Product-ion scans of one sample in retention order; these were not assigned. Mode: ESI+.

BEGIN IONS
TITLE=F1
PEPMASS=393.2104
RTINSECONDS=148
115.0800 8
125.0624 9
149.0291 11
168.0364 8
184.0739 9
215.9648 10
253.1431 8
277.1504 11
329.1664 10
393.2060 100
END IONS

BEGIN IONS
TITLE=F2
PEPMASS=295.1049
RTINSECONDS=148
117.0554 24
133.0486 100
137.0528 23
145.0480 36
192.0996 25
209.1154 31
237.1109 22
255.2303 21
277.0863 56
293.1325 39
END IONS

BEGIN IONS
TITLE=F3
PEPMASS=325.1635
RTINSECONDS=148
77.0385 27
175.0403 90
189.0491 42
205.0551 23
220.1008 29
237.0103 26
285.2807 32
307.1437 30
323.1459 44
325.1682 100
END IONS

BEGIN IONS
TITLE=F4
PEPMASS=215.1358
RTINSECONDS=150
107.0993 50
170.1096 58
172.1077 100
172.1344 53
173.1632 47
179.1286 55
185.9324 53
197.1452 49
199.1035 71
215.1345 96
END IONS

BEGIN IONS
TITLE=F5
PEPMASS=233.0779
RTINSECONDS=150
107.0468 21
161.0970 21
173.1145 18
174.0652 10
176.1102 14
205.0468 12
215.1025 46
215.1262 25
223.1106 20
233.0756 100
END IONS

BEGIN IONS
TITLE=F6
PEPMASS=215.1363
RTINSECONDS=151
97.0633 11
97.0984 7
154.1208 12
168.1059 8
172.1324 20
173.0629 14
197.0918 10
197.1222 6
198.1288 10
215.1361 100
END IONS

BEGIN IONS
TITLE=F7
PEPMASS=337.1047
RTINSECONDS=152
163.0867 8
167.0622 7
183.1386 6
223.1328 6
243.1322 8
319.1268 7
325.0985 7
335.1263 12
335.1501 17
337.1047 100
END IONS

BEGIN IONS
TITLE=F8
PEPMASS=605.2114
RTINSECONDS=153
164.0446 7
209.1158 8
243.1128 7
323.0294 9
341.1134 8
365.1291 11
387.2368 8
517.1279 7
603.2113 8
605.2155 100
END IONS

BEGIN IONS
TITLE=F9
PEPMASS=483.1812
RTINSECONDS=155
137.0557 37
138.0598 19
181.0434 17
285.1136 26
297.1102 23
315.1143 84
316.1222 20
341.1241 17
481.2625 79
483.1782 100
END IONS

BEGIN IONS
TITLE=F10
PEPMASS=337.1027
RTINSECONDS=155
127.0400 7
194.1057 10
229.1054 7
255.0631 9
268.0093 10
269.0883 7
304.0819 8
317.1092 8
335.1135 7
337.0980 100
END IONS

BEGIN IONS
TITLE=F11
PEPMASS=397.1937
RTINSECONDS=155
139.0516 40
148.0731 38
163.0663 42
173.0913 51
175.0771 45
266.1236 40
337.1779 91
395.1716 79
395.2448 63
397.1917 100
END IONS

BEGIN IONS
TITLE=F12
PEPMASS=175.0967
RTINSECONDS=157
111.0629 8
133.0026 6
157.0814 35
157.9815 7
175.0927 100
END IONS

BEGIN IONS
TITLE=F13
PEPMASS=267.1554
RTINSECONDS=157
187.0730 3
189.0898 2
204.0744 3
231.1241 3
249.1108 57
249.1434 7
250.1131 10
250.1476 2
251.1205 2
267.1550 100
END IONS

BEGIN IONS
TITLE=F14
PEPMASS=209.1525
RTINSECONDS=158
99.0442 41
107.0876 23
109.0594 28
124.0786 25
125.0988 24
128.0809 27
153.0864 23
180.1438 25
191.1356 44
209.1553 100
END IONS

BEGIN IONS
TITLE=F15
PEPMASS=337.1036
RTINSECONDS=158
127.0408 26
181.0453 47
197.0813 33
224.0934 32
225.0985 25
295.1823 26
304.1170 26
318.1076 29
331.1706 32
335.1590 100
END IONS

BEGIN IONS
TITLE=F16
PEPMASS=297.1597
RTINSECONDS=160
153.0862 83
199.0748 78
211.0718 100
225.0904 74
257.2437 72
277.1221 62
279.0939 77
279.1375 85
295.1537 60
295.1763 76
END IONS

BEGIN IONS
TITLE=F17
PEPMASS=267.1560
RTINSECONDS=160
159.0746 5
161.0998 4
172.0552 4
187.0776 8
204.0876 4
205.0826 4
231.1046 4
249.1114 100
250.1211 16
267.1558 60
END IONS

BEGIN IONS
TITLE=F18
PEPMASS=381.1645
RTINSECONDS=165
151.0358 28
181.0517 49
187.1367 42
207.0672 36
345.1405 68
362.1847 27
363.1518 100
363.1880 35
364.1863 31
379.1938 97
END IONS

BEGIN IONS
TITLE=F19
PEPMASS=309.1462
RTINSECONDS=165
123.0780 9
141.0914 8
205.0670 9
252.0722 9
254.0093 8
291.1470 14
303.0964 10
307.1127 10
307.1530 23
309.1419 100
END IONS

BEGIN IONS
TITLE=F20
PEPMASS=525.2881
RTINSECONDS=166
181.0492 30
185.0780 7
199.0614 3
219.1009 17
237.1134 4
267.1545 5
283.1520 7
325.1005 3
343.1031 4
525.2926 100
END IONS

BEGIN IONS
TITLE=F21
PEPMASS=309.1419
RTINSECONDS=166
181.0451 16
191.1083 8
229.1155 8
251.1235 7
290.9925 9
291.1603 14
292.0816 7
299.1416 7
307.1529 15
309.1417 100
END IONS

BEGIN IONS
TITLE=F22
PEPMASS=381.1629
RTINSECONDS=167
115.0731 37
167.0803 53
183.0754 41
223.1129 41
232.9280 37
345.1473 55
363.1632 100
363.2057 36
365.2200 43
379.1739 68
END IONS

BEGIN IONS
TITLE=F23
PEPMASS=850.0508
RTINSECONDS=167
270.9242 10
319.9363 11
337.1190 13
431.9517 12
505.1215 10
543.9495 14
675.9654 17
808.0033 100
809.0016 26
850.0390 61
END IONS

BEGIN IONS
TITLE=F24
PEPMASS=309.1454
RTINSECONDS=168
102.0902 4
149.0963 4
165.1299 4
173.1143 4
181.0505 5
195.1201 3
291.1387 6
293.1764 6
307.1524 24
309.1455 100
END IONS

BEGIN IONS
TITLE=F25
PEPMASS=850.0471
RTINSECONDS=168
225.9299 8
299.9237 12
431.9611 8
543.9703 8
575.1918 8
655.9823 11
675.9839 16
808.0017 100
809.0004 23
850.0569 36
END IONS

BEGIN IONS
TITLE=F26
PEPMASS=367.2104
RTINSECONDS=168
166.0813 26
197.0873 23
203.0927 25
297.1921 25
306.1231 25
349.1693 21
351.2271 31
365.1349 100
365.2121 47
365.2484 23
END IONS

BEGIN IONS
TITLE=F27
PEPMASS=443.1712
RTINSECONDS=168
156.0618 11
181.0406 10
265.1472 13
336.1915 10
383.1675 9
405.1966 11
423.2292 9
441.1612 12
441.2547 11
443.1701 100
END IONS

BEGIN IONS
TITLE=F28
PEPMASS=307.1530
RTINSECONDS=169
121.0381 7
122.0594 7
149.1024 7
163.0821 7
181.0580 8
201.1231 7
262.1878 10
291.1921 9
305.1454 7
307.1544 100
END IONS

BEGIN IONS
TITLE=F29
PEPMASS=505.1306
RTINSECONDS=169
100.1125 11
181.0454 19
193.1678 10
249.1216 10
267.1608 9
285.1210 9
311.1421 13
342.1514 9
443.1184 9
505.1369 100
END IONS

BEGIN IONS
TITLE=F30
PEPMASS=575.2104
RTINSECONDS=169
173.0966 6
181.0344 7
181.0497 6
209.1272 6
236.0773 7
249.1198 8
281.1759 5
313.1079 5
356.0764 6
575.2153 100
END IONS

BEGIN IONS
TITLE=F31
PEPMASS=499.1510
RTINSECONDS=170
167.0690 11
181.0497 100
182.0526 15
197.1211 4
199.0638 11
207.0676 4
283.1524 4
303.0856 6
325.0967 7
343.0996 13
END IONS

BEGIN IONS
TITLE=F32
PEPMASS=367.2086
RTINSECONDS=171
203.0925 9
209.1203 7
236.1367 40
237.1576 12
307.1437 7
342.1868 7
349.1690 10
365.1386 20
365.1913 10
367.2124 100
END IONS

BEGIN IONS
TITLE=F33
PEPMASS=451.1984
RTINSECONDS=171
151.0336 89
167.0704 100
175.0797 52
209.0766 49
235.1294 45
252.1169 48
271.1544 46
295.1573 45
434.2357 45
449.2244 46
END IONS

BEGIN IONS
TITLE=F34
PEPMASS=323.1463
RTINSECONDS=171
103.0720 30
139.0786 42
181.0434 100
193.1064 37
223.1006 31
249.1224 67
282.0714 35
293.2109 33
304.1532 32
307.1875 43
END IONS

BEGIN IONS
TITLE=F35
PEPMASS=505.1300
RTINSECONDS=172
109.0884 5
133.0770 6
133.1028 6
159.0898 5
177.1450 5
181.0469 9
209.1514 8
224.0191 6
297.1157 6
505.1367 100
END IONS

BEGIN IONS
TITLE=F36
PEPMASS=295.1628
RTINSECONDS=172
139.0481 11
151.0392 14
181.0506 9
201.0418 5
211.0738 7
250.1828 6
250.9897 6
277.1272 5
279.1338 8
295.1664 100
END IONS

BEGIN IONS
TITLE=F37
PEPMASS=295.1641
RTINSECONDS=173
107.0457 43
121.0356 50
137.0150 42
139.0518 100
181.0468 49
205.0496 42
253.0879 57
277.1136 45
293.0974 42
293.1404 62
END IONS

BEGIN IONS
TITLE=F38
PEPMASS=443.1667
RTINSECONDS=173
127.0721 57
165.0857 77
209.0748 72
223.0841 72
235.1233 57
248.1245 54
293.1445 100
305.1267 78
441.1169 87
441.2662 65
END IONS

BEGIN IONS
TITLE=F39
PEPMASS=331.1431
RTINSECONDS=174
137.0562 40
149.0607 52
163.0749 31
167.0695 34
211.0732 53
253.0832 31
277.1198 100
287.1290 31
295.1267 65
331.1408 99
END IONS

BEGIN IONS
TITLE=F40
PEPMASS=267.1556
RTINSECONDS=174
187.0722 2
188.0844 1
204.0852 1
231.1052 2
231.1436 3
249.1138 52
249.1511 4
250.1186 4
251.1247 1
267.1591 100
END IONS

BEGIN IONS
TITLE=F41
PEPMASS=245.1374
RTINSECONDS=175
112.0421 34
125.0976 59
148.0809 27
149.0946 25
189.1155 100
201.0121 31
225.0223 26
227.1309 77
228.1381 41
243.2323 28
END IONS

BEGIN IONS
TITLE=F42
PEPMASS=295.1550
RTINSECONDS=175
131.0500 30
139.0500 30
190.9639 43
215.0265 41
222.0605 51
225.0839 46
249.0915 35
253.0855 100
278.1852 38
293.1537 29
END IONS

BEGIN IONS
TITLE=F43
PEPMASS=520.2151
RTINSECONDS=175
165.0601 27
247.1370 52
275.1412 39
285.0846 33
293.1299 63
294.1427 44
303.0805 40
445.1994 100
446.1925 39
459.2610 27
END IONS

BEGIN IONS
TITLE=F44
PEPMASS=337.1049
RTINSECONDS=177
93.0714 11
97.0272 9
207.0677 9
231.0764 12
271.0431 10
281.1246 8
287.0733 9
322.0974 11
335.1873 10
337.1039 100
END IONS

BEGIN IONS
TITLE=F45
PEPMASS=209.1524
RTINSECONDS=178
99.0424 29
123.0783 20
125.0950 14
127.0989 14
132.0857 21
139.1155 14
149.0568 15
163.1129 19
192.0650 19
209.1504 100
END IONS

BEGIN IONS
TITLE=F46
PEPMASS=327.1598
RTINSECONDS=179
163.1119 27
172.0176 37
288.0912 28
295.1313 38
301.1371 35
308.2012 28
310.1729 41
325.1593 31
325.2015 63
327.1553 100
END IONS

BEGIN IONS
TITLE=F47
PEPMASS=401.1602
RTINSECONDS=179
167.0643 65
198.0676 30
217.0779 52
235.0647 26
247.0950 38
248.0803 37
279.1028 31
331.1085 60
351.1169 44
383.1427 100
END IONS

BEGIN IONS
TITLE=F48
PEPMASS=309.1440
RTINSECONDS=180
93.0693 4
99.0849 4
139.0506 6
171.1171 6
211.0713 5
250.1384 6
291.1250 8
291.1492 4
307.1505 31
309.1478 100
END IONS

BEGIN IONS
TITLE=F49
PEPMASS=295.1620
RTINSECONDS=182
135.0441 5
139.0501 9
191.0747 5
197.0991 6
211.0748 5
241.0858 10
249.1545 6
257.0795 5
293.1053 6
295.1620 100
END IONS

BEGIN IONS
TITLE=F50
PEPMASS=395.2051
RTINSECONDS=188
137.0599 5
185.0381 6
223.0984 6
307.1406 6
335.1939 8
375.2626 5
379.2089 6
393.1707 6
393.2262 7
395.2082 100
END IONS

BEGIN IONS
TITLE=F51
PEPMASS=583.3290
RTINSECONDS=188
167.0698 7
213.1069 4
233.1470 5
245.1200 5
264.1395 4
267.1590 5
307.1531 7
395.2070 5
580.3890 4
583.3320 100
END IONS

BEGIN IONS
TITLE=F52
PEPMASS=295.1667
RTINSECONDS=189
115.0405 5
121.0411 10
177.0619 6
183.1017 5
191.1543 6
195.1466 5
277.1613 27
278.1707 5
293.1351 8
295.1701 100
END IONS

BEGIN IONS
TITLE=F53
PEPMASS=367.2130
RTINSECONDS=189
89.0671 26
139.0706 27
177.1292 22
211.1388 21
307.1566 30
309.1668 27
327.2036 21
349.2212 21
365.1339 56
365.1898 100
END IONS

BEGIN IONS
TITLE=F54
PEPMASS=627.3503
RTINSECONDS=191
95.0858 4
181.0458 10
276.1243 4
281.0988 5
287.1452 5
295.0790 4
297.1660 4
336.0854 4
425.1476 4
627.3483 100
END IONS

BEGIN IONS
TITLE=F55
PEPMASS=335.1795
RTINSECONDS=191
109.0953 11
145.0786 11
173.0902 12
211.0760 11
213.1140 11
217.1116 12
223.0919 11
251.1231 15
300.1898 13
335.1780 100
END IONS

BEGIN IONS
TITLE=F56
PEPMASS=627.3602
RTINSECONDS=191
181.0438 4
209.0932 2
237.0893 2
287.1511 4
291.1515 2
325.0946 2
365.1832 2
624.3812 2
625.3112 3
627.3522 100
END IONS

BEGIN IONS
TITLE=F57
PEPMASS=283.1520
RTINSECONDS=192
95.0705 10
97.1042 10
123.0412 9
124.0475 10
210.0417 9
225.1034 12
253.0919 10
265.1879 14
281.1355 10
283.1480 100
END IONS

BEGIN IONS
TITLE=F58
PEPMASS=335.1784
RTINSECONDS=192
99.0380 62
121.1070 67
143.1119 69
163.0772 58
177.1199 73
185.0774 70
260.1220 72
277.1890 100
283.0565 65
333.1969 62
END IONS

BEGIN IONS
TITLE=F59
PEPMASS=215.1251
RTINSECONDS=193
97.1010 16
121.1082 2
135.0869 8
169.0869 7
172.9473 11
198.0182 9
199.0690 10
215.1275 100
END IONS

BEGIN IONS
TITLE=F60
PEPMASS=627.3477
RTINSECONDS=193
167.0260 99
181.0417 98
195.1130 100
251.1042 82
253.1372 80
284.1027 95
289.1009 82
395.1831 79
445.1797 87
477.1075 80
END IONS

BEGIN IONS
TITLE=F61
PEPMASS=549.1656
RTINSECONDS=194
162.0706 74
181.0470 100
182.0641 92
220.0062 63
271.1417 69
279.0952 59
287.0829 63
337.0735 75
337.1091 57
433.2596 63
END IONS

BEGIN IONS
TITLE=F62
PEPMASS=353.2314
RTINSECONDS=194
119.0808 3
139.0752 3
307.1606 3
317.1011 3
317.1589 3
335.1841 4
335.2288 7
351.1187 5
351.1805 24
353.2268 100
END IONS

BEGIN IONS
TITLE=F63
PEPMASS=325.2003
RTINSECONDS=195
147.1021 31
173.1288 27
175.0792 24
181.0450 100
182.0628 23
219.1097 22
263.1034 34
308.1911 22
323.1313 22
323.1751 28
END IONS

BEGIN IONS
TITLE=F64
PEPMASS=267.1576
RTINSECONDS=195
85.0218 12
141.0836 11
160.0831 12
171.0559 19
193.0193 11
238.0764 18
249.1055 100
249.1505 42
250.1075 17
251.1233 14
END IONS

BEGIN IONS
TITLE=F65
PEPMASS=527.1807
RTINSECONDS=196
153.0532 3
181.0476 100
182.0519 10
185.0789 22
186.0805 2
199.0576 13
325.0901 5
343.1017 14
344.1025 3
END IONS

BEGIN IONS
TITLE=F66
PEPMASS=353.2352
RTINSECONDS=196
103.0784 34
137.0673 31
179.1053 35
189.1291 32
237.1162 61
319.2191 34
334.2375 37
335.2246 82
336.2194 33
351.1904 100
END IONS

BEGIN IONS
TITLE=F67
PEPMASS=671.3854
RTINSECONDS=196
159.0807 5
170.0614 4
181.0527 8
226.0972 4
234.0920 4
246.1387 4
284.0909 4
354.2384 4
397.0240 4
671.3862 100
END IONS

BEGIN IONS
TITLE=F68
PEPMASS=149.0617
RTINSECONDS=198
105.0346 21
106.0334 3
149.0605 100
END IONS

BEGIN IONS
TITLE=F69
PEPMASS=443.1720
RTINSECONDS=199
107.0726 4
171.0510 4
185.0573 4
233.0782 100
234.0842 11
235.1342 4
254.1067 4
405.2582 4
441.2861 4
443.1758 11
END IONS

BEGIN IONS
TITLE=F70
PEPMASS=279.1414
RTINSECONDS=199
105.0685 40
199.0758 27
211.0754 100
223.0685 33
225.0914 77
226.0861 22
233.0915 26
233.1260 47
237.0867 80
238.0899 24
END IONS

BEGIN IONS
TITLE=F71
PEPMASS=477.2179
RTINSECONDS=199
151.0330 10
169.0449 10
223.0715 9
233.0767 17
237.0970 12
267.1529 21
279.1351 75
280.1370 11
297.1443 100
298.1456 15
END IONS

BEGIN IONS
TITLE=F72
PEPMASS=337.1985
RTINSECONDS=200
120.0819 9
134.1073 10
169.1214 10
180.1074 7
225.0865 8
248.2391 8
301.0872 10
301.2059 9
335.1752 30
337.1961 100
END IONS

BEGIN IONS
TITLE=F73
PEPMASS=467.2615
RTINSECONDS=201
207.0975 16
243.0792 11
267.1554 15
281.0948 12
285.1495 11
420.1445 13
431.2556 13
449.2172 11
465.2534 33
467.2633 100
END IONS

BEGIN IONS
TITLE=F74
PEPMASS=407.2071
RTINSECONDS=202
111.0808 11
116.0712 15
123.0833 15
124.0489 11
167.1062 11
191.1479 12
193.1299 11
276.0108 10
405.1899 16
407.2020 100
END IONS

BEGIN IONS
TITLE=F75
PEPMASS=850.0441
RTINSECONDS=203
181.0474 9
211.1327 8
230.9256 8
359.9500 9
437.2351 12
655.9646 10
691.2272 10
807.9936 100
808.9935 27
850.0419 28
END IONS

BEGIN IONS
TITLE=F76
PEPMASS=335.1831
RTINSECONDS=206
97.0650 8
107.0797 7
163.1174 8
167.0738 15
180.1339 7
181.0490 8
249.1248 6
301.1800 6
333.1636 8
335.1805 100
END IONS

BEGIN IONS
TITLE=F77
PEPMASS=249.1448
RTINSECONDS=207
135.0803 9
185.0542 8
189.1139 8
195.9807 6
213.1119 8
220.1037 10
231.1064 8
231.1347 7
245.0815 7
249.1429 100
END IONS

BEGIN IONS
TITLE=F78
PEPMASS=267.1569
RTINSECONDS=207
109.1016 8
204.1480 6
209.1093 6
209.1449 6
210.0879 9
230.0866 6
249.1339 8
250.1204 7
263.9200 7
267.1556 100
END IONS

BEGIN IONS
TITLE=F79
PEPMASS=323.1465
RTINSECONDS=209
101.0625 12
165.1350 10
181.0520 12
193.1224 10
207.0993 16
215.1383 22
265.2490 10
279.0766 11
287.1593 10
323.1434 100
END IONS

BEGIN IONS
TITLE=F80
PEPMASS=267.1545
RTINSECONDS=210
81.0670 15
129.0456 12
159.1133 11
166.0808 12
178.0672 14
181.0221 16
191.1005 12
249.1546 13
250.1482 11
267.1507 100
END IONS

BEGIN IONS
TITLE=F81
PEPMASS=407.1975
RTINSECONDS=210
121.0484 66
203.1249 73
207.1045 100
271.0286 74
279.1787 77
309.2253 70
332.1779 89
344.1613 84
363.1987 75
405.2553 74
END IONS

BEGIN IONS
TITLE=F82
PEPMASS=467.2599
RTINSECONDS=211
249.1534 27
265.1540 26
267.1575 27
309.1849 32
335.1628 32
385.0358 30
465.2175 55
465.2515 52
465.3328 36
467.2553 100
END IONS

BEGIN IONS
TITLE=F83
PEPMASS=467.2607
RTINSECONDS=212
103.0725 14
147.1029 19
189.0873 14
251.1215 28
273.1486 11
351.1792 17
365.1986 14
465.2498 85
465.2889 17
467.2597 100
END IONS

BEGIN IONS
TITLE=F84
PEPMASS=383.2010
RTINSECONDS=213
119.0775 53
157.0892 60
193.1339 63
207.0991 56
207.1640 61
219.0885 55
309.1020 55
365.1900 58
381.2026 98
381.2362 100
END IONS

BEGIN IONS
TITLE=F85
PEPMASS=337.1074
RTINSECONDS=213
129.0513 12
177.0507 10
177.1226 14
252.1562 11
293.0910 12
299.1937 10
319.1248 13
335.1468 14
335.1805 51
337.1045 100
END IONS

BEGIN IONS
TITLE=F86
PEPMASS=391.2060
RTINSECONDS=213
109.0640 26
162.0612 23
211.1308 25
247.1272 26
338.2363 21
375.2119 35
389.1992 29
389.2285 19
389.2694 20
391.2098 100
END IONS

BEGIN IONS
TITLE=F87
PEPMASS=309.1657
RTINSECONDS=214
161.0054 7
189.1229 7
230.1167 7
233.1509 7
249.2278 7
265.1742 10
273.1745 8
276.1311 7
292.1955 7
309.1653 100
END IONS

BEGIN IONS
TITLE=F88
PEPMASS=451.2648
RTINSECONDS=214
141.0915 18
163.0952 20
213.1163 18
312.1165 18
351.2331 28
405.1844 18
433.2248 27
449.1561 28
449.2051 22
449.2564 100
END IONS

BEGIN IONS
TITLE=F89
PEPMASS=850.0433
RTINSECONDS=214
173.0530 11
219.0653 11
250.9057 10
324.1065 13
453.2655 11
465.2531 10
675.9736 11
808.0029 100
809.0239 24
850.0554 55
END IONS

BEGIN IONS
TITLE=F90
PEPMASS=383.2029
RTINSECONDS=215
123.0396 34
170.0807 37
181.0505 26
183.0642 26
262.2141 35
273.0545 24
364.2141 24
365.2018 31
381.2263 60
383.2036 100
END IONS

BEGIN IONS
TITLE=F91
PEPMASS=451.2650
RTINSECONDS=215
119.0876 7
179.0722 9
309.1565 7
349.2017 12
413.2217 7
413.2822 8
433.2417 8
435.2766 11
449.2465 35
451.2622 100
END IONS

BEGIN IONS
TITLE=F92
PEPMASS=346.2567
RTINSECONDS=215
107.0485 6
155.1075 16
160.1345 9
183.1140 7
196.1344 7
212.1603 8
299.0918 7
317.1995 8
328.2351 14
346.2531 100
END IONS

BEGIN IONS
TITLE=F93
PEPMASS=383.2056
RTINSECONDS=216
123.0406 50
159.0542 42
165.1313 39
211.0916 50
265.1571 48
307.1304 40
345.2056 40
365.2092 64
381.1892 85
381.2218 100
END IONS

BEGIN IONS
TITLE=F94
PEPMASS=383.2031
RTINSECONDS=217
123.0408 38
161.1350 11
167.0294 10
167.0699 12
225.1047 21
279.0854 11
293.1997 10
368.2379 11
381.2269 24
383.2046 100
END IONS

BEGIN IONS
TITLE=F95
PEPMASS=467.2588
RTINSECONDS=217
85.0673 10
251.0959 10
251.1293 21
309.1647 22
353.1905 12
391.1997 10
431.2790 10
447.2495 18
465.2494 56
467.2565 100
END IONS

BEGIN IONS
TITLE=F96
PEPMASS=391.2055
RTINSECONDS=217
125.1027 10
150.0250 13
167.0355 8
203.0582 8
211.0715 9
291.1560 11
371.1469 11
374.1241 9
389.1946 22
391.2040 100
END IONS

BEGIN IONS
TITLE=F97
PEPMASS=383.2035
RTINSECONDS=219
83.0885 15
107.0849 13
123.0399 18
123.0752 18
134.0853 12
143.1071 15
225.1108 16
264.9764 17
381.1862 24
383.2014 100
END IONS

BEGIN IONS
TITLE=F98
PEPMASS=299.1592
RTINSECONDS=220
95.0487 100
107.0561 68
124.0538 64
179.0996 55
199.0638 75
212.0873 52
239.2339 53
261.1930 53
281.1804 65
297.1531 58
END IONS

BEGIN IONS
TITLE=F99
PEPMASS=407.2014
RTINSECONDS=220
151.0686 5
183.1014 5
221.1665 5
251.1257 41
252.1299 7
291.1150 5
293.1361 13
405.1916 7
405.2350 10
407.2025 100
END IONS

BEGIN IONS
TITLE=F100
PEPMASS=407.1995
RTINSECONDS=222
233.1104 20
251.1222 100
252.1212 17
265.1342 14
277.0870 8
291.1589 9
293.1277 18
312.2189 8
405.1803 15
405.2276 14
END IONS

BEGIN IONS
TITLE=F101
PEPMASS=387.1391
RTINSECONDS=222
187.0667 20
235.0706 24
253.0736 22
277.0753 24
305.0787 30
307.0908 24
319.0928 27
337.0975 57
339.1118 36
369.1315 100
END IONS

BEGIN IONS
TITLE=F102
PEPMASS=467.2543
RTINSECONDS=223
123.0777 15
139.0471 14
193.1138 11
313.2101 13
324.1423 11
351.1651 19
395.1623 17
465.1901 22
465.2407 67
467.2551 100
END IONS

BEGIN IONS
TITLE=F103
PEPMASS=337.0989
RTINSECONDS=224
113.0257 48
197.0865 88
207.1019 51
230.0919 53
237.1402 43
302.1792 43
319.1439 46
320.2013 55
335.1615 100
335.2239 46
END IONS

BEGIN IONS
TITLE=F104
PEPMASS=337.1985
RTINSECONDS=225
163.0709 14
176.0730 13
183.1028 25
197.1150 21
209.0831 15
272.1626 16
303.1814 14
317.2469 14
335.1771 53
337.1944 100
END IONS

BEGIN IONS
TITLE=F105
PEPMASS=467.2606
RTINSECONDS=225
143.0732 9
153.0894 7
265.1407 8
307.1710 7
325.1611 9
351.1768 9
409.2209 9
465.1879 9
465.2531 38
467.2650 100
END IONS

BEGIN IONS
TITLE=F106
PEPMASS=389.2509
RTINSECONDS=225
91.0532 15
181.1165 25
207.1419 17
213.0972 16
235.0970 19
264.2029 14
371.1416 18
373.2349 19
387.1885 20
389.2488 100
END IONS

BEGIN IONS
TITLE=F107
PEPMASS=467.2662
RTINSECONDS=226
162.0993 12
171.0589 11
271.0642 10
309.1739 12
447.3059 13
449.2913 12
465.1872 13
465.2545 44
465.2893 33
467.2730 100
END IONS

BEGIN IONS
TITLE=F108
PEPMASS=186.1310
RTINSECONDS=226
121.0553 27
125.1060 5
129.0535 29
163.1005 100
163.1374 37
END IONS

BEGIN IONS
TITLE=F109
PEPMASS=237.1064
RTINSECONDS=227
163.1511 100
165.1669 47
180.0594 61
182.1572 84
219.1048 66
219.1514 74
220.1281 86
220.1560 99
229.0559 54
231.0959 42
END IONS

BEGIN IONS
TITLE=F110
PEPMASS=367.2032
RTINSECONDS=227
149.0932 24
178.0948 18
189.1260 14
267.1563 27
275.2175 26
349.2405 21
365.1411 20
365.1956 77
365.2282 17
367.2080 100
END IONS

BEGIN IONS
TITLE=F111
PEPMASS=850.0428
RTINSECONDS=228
175.9824 11
210.0824 10
285.0267 11
393.2091 11
431.1530 13
675.9937 14
808.0031 100
809.0031 19
809.0408 16
850.0529 31
END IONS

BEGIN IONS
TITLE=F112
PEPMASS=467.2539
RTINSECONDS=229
150.0456 15
206.1014 15
251.1217 20
273.1580 16
447.2321 18
449.3314 13
451.1526 13
465.2440 78
465.3013 12
467.2516 100
END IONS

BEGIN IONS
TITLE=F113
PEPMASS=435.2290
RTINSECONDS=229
161.0997 26
213.1186 27
219.1315 26
239.1252 28
284.2168 24
418.2983 26
419.2719 31
433.2190 100
433.2411 70
433.2856 60
END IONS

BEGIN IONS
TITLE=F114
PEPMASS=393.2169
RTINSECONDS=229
91.0529 29
138.0723 30
184.0796 29
187.1184 27
235.1003 27
282.0616 27
348.1627 30
375.2167 27
375.2527 39
391.2177 100
END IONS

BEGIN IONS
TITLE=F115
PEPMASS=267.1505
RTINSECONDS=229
84.0766 17
121.0980 24
131.0794 20
173.1455 17
189.1012 26
189.1232 21
199.0518 17
249.0937 15
249.1421 56
267.1495 100
END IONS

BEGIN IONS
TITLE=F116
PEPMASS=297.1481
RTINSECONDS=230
99.0801 21
171.0750 17
211.0674 23
237.0782 55
257.2477 31
261.1111 19
279.1343 100
280.1304 21
295.1368 23
295.1873 19
END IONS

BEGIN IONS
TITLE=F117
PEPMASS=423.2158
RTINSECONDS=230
163.1215 17
208.1371 15
209.1382 14
247.1263 14
265.0480 22
285.1817 19
378.2914 15
421.2000 20
421.2415 27
423.2214 100
END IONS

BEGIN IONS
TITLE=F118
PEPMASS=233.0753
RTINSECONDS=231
135.1121 19
176.1090 6
187.1537 11
215.1405 13
216.1335 15
217.0787 22
217.1179 12
233.0750 100
END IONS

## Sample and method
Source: Homo sapiens
Acquired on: maXis
Preparation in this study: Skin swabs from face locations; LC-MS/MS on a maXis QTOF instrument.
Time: end of washout, week 4
Material: facial skin swab
Treatment: no cleanser (washout, water only)
Dataset: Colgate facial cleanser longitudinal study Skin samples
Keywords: Facial cleanser, skin, temporal
MassIVE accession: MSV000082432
